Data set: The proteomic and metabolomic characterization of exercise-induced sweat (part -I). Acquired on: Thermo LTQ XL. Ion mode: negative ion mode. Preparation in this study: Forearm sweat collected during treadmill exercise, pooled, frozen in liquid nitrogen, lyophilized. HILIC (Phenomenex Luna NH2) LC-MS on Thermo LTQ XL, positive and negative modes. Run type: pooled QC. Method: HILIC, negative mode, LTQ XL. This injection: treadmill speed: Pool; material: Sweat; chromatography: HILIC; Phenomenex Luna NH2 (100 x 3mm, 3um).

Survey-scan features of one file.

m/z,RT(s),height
186.817,402,3.7e4
247.094,403,3.2e4
194.928,404,4.5e5
196.924,404,4.8e4
121.030,405,2.7e4
191.021,406,4.5e4
186.808,407,3.4e4
129.056,409,4.2e4
166.015,410,3.1e4
203.068,410,3.5e4
128.036,410,3.9e4
233.079,411,3.5e4
121.030,411,3.4e4
129.056,413,3.1e4
121.030,417,3.6e4
154.063,417,3.3e4
129.056,418,2.8e4
186.801,419,3.1e4
129.056,426,3.3e4
135.031,431,3.6e4
186.801,433,3.8e4
121.030,433,3.4e4
129.056,433,2.7e4
173.105,433,6.2e5
183.113,433,6.0e5
219.110,433,3.1e5
229.119,433,2.5e5
247.031,435,2.7e5
135.030,437,4.1e4
225.100,438,3.5e4
186.826,439,1.8e4
186.804,440,2.6e4
129.056,441,3.5e4
121.030,441,2.8e4
186.796,441,2.3e4
118.051,441,2.2e4
154.063,442,3.2e4
241.095,443,4.0e4
118.051,444,4.1e4
137.010,444,2.5e4
